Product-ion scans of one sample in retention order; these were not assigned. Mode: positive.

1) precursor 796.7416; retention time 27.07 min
- 25-60%: 98.067,121.970,123.081,163.149,203.072,242.840,255.056,291.826,308.945,350.899,385.454,408.316,468.232,521.862,587.404,606.414,664.815,678.106,697.969,737.429,782.256
- >60%: 109.102,123.116,184.074,778.762

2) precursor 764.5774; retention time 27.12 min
- <5%: 311.325,380.312,474.784,500.103,558.415,590.519,596.553,644.902,662.706,665.766,669.794,675.438,676.639,683.685,686.795,689.140,690.517,701.684,703.745,711.616,720.395,721.984,730.631,735.758,736.735,755.470
- 5-25%: 623.473,704.618,706.678,718.734,727.907,728.605,729.691
- 25-60%: 745.670,747.706
- >60%: 746.612

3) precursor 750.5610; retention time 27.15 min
- <5%: 225.236,364.438,453.518,459.518,461.446,532.509,577.455,590.523,594.544,609.705,629.460,630.915,651.733,664.574,672.005,672.713,686.925,692.640,705.540,721.988
- 5-25%: 562.389,662.911,663.659,673.676,675.684,687.842,689.707,690.635,713.748,714.611,715.535,716.638,731.086
- 25-60%: 731.751,733.718
- >60%: 732.703

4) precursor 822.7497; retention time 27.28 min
- <5%: 524.579,803.956
- 5-25%: 521.502,547.517,575.641,578.612,579.615,604.617,605.565,804.943
- 25-60%: 523.533,548.590,549.562,576.576,577.574,805.803
- >60%: 522.523,550.568,551.550

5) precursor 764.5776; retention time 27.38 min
- <5%: 322.292,377.046,478.403,487.354,509.367,574.609,590.577,605.980,634.180,659.575,662.538,667.603,668.698,672.546,675.799,687.646,688.514,711.165,717.702,720.549,730.847
- 5-25%: 592.337,676.607,690.453,701.727,704.619,706.742,718.745,727.846,728.832,729.660,733.866,745.009
- 25-60%: 745.887,747.594
- >60%: 746.633

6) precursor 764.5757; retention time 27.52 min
- <5%: 193.218,195.192,284.286,289.166,313.163,336.274,420.500,425.364,537.586,562.532,574.273,575.601,623.658,634.577,662.995,664.465,668.659,676.631,701.707,711.585,716.586,718.332,718.982,728.032
- 5-25%: 686.789,690.629,702.672,703.921,704.728,706.775,720.669,728.900,729.676
- 25-60%: 745.864,747.763
- >60%: 746.778

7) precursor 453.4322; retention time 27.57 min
- <5%: 151.072,153.139,169.178,211.216,221.145,223.239,251.255,253.193,257.132,263.277,279.176,281.332,318.992,339.303,395.239,407.218,419.243,445.436
- 5-25%: 109.139,179.174,225.177,239.275,375.266,393.293,417.294,436.278
- 25-60%: 297.339
- >60%: 197.098,435.222

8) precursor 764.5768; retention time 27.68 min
- <5%: 269.247,335.264,383.332,433.418,459.430,524.485,558.608,571.266,575.506,612.841,614.607,633.954,658.871,661.717,670.791,672.415,700.626,702.937,706.513,710.692,718.872,730.698,732.639,733.458
- 5-25%: 366.207,607.422,663.642,686.682,688.920,704.285,720.898,728.408,729.851
- 25-60%: 747.693
- >60%: 745.688,746.630

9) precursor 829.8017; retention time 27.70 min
- <5%: 812.071
- 5-25%: 569.868,812.830
- 25-60%: 571.284
- >60%: 523.774,570.634

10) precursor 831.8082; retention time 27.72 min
- <5%: 575.519,603.634,814.009
- 5-25%: 523.600,524.559,525.519,814.829
- 25-60%: 570.642
- >60%: 571.630,572.607

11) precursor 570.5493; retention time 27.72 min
- <5%: 123.069,125.058,137.072,151.143,158.203,163.185,172.129,207.238,253.280,283.275,514.471,552.474
- 5-25%: 121.011,135.076,149.094,254.250,271.316,299.222,328.285,496.558
- 25-60%: 225.141
- >60%: 272.283

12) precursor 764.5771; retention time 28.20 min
- <5%: 405.325,480.490,506.920,532.442,560.539,575.846,577.831,593.869,608.770,615.505,616.445,620.544,634.461,640.815,650.682,659.396,661.847,663.641,665.146,673.552,675.432,686.719,688.724,692.733,702.188,705.606,722.163
- 5-25%: 632.664,703.890,704.649,727.776,728.736,729.751
- 25-60%: 745.676,747.656
- >60%: 746.694

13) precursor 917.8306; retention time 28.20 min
- 25-60%: 109.101,121.101,134.017,140.873,189.901,265.249,319.127,386.356,393.472,447.929,447.986,466.054,578.526,579.523,717.805,899.895
- >60%: 95.086,123.117,184.073

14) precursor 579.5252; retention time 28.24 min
- <5%: 122.109,138.098,153.159,166.179,222.243,237.207,249.282,323.334,503.718,505.607
- 5-25%: 121.158,123.149,135.089,136.126,137.132,149.131,150.154,151.150,152.138,163.158,221.217,248.264,267.283,313.331,314.295,321.323,322.330,504.566,522.550,560.552,561.511
- 25-60%: 239.267,240.264,247.234
- >60%: 265.264,266.290

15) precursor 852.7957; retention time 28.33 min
- <5%: 606.530,607.644
- 5-25%: 549.555,577.524,834.839,835.759
- 25-60%: 550.573,551.560,552.518,553.534,580.583
- >60%: 578.557,579.576,581.577

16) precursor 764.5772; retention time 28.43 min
- <5%: 265.255,508.514,520.586,590.545,634.578,638.562,659.762,660.776,661.981,668.758,706.526,710.802,719.509,720.621,749.361
- 5-25%: 227.223,357.391,618.153,633.807,649.810,673.608,687.583,688.432,690.662,701.746,704.086,704.767,711.873,718.818,728.688,729.798,730.852,755.318
- 25-60%: 745.824,747.655
- >60%: 746.650

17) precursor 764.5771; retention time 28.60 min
- <5%: 195.140,207.246,279.112,336.415,443.245,464.494,532.326,574.918,623.574,626.624,664.800,666.692,706.759,719.822,726.732,755.737
- 5-25%: 590.484,646.930,661.889,662.695,676.625,687.671,693.808,703.177,704.420,705.476,718.679,720.773,722.675,727.704,729.567,731.023
- 25-60%: 728.637,747.617
- >60%: 745.828,746.677

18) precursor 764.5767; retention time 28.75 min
- <5%: 358.396,449.363,493.525,497.270,504.651,530.414,566.526,625.510,650.151,654.547,675.782,676.617,688.758,703.759,716.605,721.779
- 5-25%: 519.817,574.494,620.562,623.417,646.719,663.560,687.758,701.551,702.516,704.623,706.202,710.659,727.668,728.607,729.236,729.847,736.027
- 25-60%: 745.808,747.686
- >60%: 746.668

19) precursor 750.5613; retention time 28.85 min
- <5%: 394.436,445.340,470.478,502.857,503.479,560.361,564.555,577.584,590.612,620.692,638.467,640.655,655.744,656.772,672.776,673.653,675.754,676.694,678.536,688.685,691.525,703.779,705.802
- 5-25%: 661.738,662.646,663.569,687.770,689.583,690.569,692.543,713.948,714.682,715.561
- 25-60%: 731.637,733.570
- >60%: 732.643

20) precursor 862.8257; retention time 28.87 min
- 25-60%: 107.051,125.114,136.085,150.993,184.076,219.029,240.115,324.164,355.681,458.779,470.751,734.495,798.561,844.732
- >60%: 102.129,123.081,642.080

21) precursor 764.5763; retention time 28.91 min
- <5%: 109.102,123.081,124.982,184.073,205.973,248.258,282.337,291.232,292.266,390.732,672.159
- >60%: 102.128

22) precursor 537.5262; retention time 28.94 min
- <5%: 125.083,139.175,269.220,291.304,323.263,437.310,463.423,479.358,495.444
- 5-25%: 99.085,113.101,123.139,127.009,137.140,141.133,151.189,155.200,169.198,183.159,239.148,253.283,263.302,280.236,449.430,459.387,476.860,481.290,491.544,501.531,518.447,520.505
- 25-60%: 225.185,281.276,297.275,477.501
- >60%: 519.452

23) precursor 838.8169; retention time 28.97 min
- <5%: 363.244,379.192,506.450,518.436,547.660,593.505,630.597,647.609,708.747,744.370,762.619,764.647,777.185,780.910,781.783,792.760,794.863,796.856,806.638,810.042,810.941
- 5-25%: 537.582,551.676,565.609,579.558,750.797,778.820,791.517,802.708,803.507,820.118,821.922
- >60%: 820.859

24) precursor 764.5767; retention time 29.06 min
- <5%: 95.086,109.102,111.117,121.102,124.058,125.096,139.121,147.189,160.801,169.923,178.115,239.813,247.204,255.157,299.221,309.289,353.082,439.382,457.376,550.560,689.185,733.719,746.639
- 5-25%: 123.080,164.106
- >60%: 102.128

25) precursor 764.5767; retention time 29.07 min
- <5%: 471.412,480.470,504.309,517.700,532.399,543.536,562.659,578.558,592.621,616.325,621.314,623.927,628.693,648.536,649.672,663.780,675.804,676.838,695.089,700.835,701.818,711.713,717.716,718.743,732.697,735.914,741.355
- 5-25%: 634.502,662.611,704.601,727.736,728.726,729.827
- 25-60%: 745.834,747.594
- >60%: 746.701

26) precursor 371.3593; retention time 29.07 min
- 25-60%: 135.131,148.092,149.074,162.192,163.162,176.207,177.148,190.188,191.138,203.158,204.192,205.222,206.149,216.145,217.146,218.189,219.210,230.191,234.192,243.229,247.283,249.184,258.195,260.239,261.266,274.278,275.207,288.233,315.344,353.211
- >60%: 136.083,235.202,244.143,245.159,259.187,289.232

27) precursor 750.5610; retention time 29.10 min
- <5%: 321.129,390.300,477.354,507.776,533.379,550.459,577.604,601.695,603.762,620.510,629.690,646.541,648.482,672.911,691.684,701.616,708.547,730.707
- 5-25%: 564.430,661.981,662.640,663.519,673.860,674.934,687.405,688.754,689.536,690.618,692.685,704.305,706.755,715.768
- 25-60%: 714.672,731.664,733.661
- >60%: 732.599

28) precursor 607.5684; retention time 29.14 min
- <5%: 137.075,151.122,165.168,265.315,266.253,295.294,533.550,543.406,545.478,547.561,549.572,561.390,588.931,590.449
- 5-25%: 239.206,249.268,267.209,495.226,550.688,571.415
- 25-60%: 589.531
- >60%: 551.342

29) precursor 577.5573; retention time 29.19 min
- <5%: 151.186,165.175,247.272,253.277,295.185,313.261,321.249,405.256,447.354,459.309,489.508,490.458,499.496,515.565,516.626,530.613,533.518,534.651,542.594,545.526,549.630
- 5-25%: 239.237,265.181,503.476,517.453,519.190,531.524,541.436,558.568,560.456,577.561
- >60%: 559.522

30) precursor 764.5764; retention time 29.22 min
- <5%: 97.066,98.914,99.044,103.040,109.102,110.032,123.080,123.118,127.076,163.891,167.152,171.945,173.167,174.830,178.954,184.076,191.080,350.085,364.801,381.432,475.086,475.993,528.495,619.257,653.952,720.181,762.751
- >60%: 102.128

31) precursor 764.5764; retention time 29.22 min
- <5%: 531.743,590.625,598.673,606.568,620.580,632.726,689.085,730.563,735.865
- 5-25%: 419.280,576.668,595.587,648.642,666.760,669.710,675.729,685.634,690.212,701.725,703.190,704.051,706.187,707.899,711.656,718.644,720.842,721.947,728.674,729.615,734.331,747.239,754.831
- 25-60%: 704.773,745.896,747.856
- >60%: 746.625

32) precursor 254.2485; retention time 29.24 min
- <5%: 101.097,111.054,112.075,117.076,124.149,126.022,136.132,139.159,156.062,176.171,183.111,191.136,197.182,210.238,235.148
- 5-25%: 86.109,123.058,137.142,138.120,140.149,152.129,154.191,155.154,164.204,166.162,179.209,180.128,208.217,212.051,218.221,219.264,220.236
- 25-60%: 194.180,196.156,237.147
- >60%: 236.183

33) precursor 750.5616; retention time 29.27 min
- <5%: 179.227,213.053,239.298,387.283,403.139,533.588,592.425,600.685,620.395,646.601,650.399,661.762,664.555,688.662,697.754,705.894,716.678,718.272,741.651
- 5-25%: 575.381,632.507,659.640,662.521,663.479,671.942,687.671,689.488,690.557,692.507,713.751,714.671,715.661,731.003
- 25-60%: 731.695,733.642
- >60%: 732.631

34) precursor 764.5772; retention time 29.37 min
- <5%: 220.205,473.680,493.521,536.362,545.561,571.559,618.742,664.544,670.512,684.795,687.636,702.693,703.804,717.533,719.816,733.570,755.287
- 5-25%: 209.176,383.390,617.671,634.449,660.363,663.735,677.549,686.583,688.664,697.878,701.567,704.672,706.511,728.601,729.708,745.101
- 25-60%: 745.880,747.592
- >60%: 746.700

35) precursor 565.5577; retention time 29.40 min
- <5%: 163.132,193.222
- 5-25%: 113.119,125.111,127.166,141.071,151.117,155.068,169.171,179.208,183.235,197.205,211.098,225.238,239.183,257.272,263.318,281.235,291.261,297.299,325.373,477.388,491.433,501.613,503.507,504.513,505.421,509.343,511.357,519.530,529.461,548.388
- 25-60%: 253.297,309.174,546.762
- >60%: 547.488

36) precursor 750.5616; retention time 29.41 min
- <5%: 253.199,295.307,364.293,392.260,449.480,475.547,560.613,621.550,631.555,639.200,650.704,659.667,660.769,674.424,675.554,676.403,685.939,687.774,693.560,697.527,705.604
- 5-25%: 662.530,663.559,672.516,688.743,689.822,690.653,691.574,692.620,703.648,713.643,714.682,715.689
- 25-60%: 731.635,733.658
- >60%: 732.603

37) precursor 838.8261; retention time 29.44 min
- <5%: 111.081,147.177,165.879,170.787,196.859,233.221,249.263,254.270,458.028,548.788,738.616
- 5-25%: 102.128,109.102,301.006,801.669,820.772
- >60%: 838.835

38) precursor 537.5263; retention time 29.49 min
- <5%: 123.065,137.116,179.201,193.230,225.152,239.196,249.181,251.231,257.224,293.283,297.299,363.309,365.285,381.266,391.397,407.188,423.307,433.504,435.452,437.407,450.399,463.522,473.420,491.500,505.517
- 5-25%: 281.241,449.448,459.448,479.495,481.125,501.359,502.474,518.601,520.446
- 25-60%: 477.382
- >60%: 519.456

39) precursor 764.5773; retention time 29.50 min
- <5%: 97.065,109.101,110.921,123.080,203.974,204.143,246.889,259.801,260.274,347.836,605.874,699.003,757.194,762.763
- >60%: 102.128

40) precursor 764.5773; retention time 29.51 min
- <5%: 201.023,271.200,305.315,339.375,491.458,525.449,526.881,619.565,659.733,662.013,663.668,667.669,676.516,685.947,686.739,687.705,698.559,699.384,702.681,710.586,736.736
- 5-25%: 657.283,700.658,701.675,703.683,704.584,706.572,712.894,718.785,727.701,728.583,729.626,730.743,747.516
- 25-60%: 745.674
- >60%: 746.586

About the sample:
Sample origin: Homo sapiens
Acquired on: LTQ Orbitrap Velos
Sample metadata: time: 24 h; treatment: SARS-CoV-2 infection (USA-WA1/2020); material: cells; strain: HEK293T-ACE2
Data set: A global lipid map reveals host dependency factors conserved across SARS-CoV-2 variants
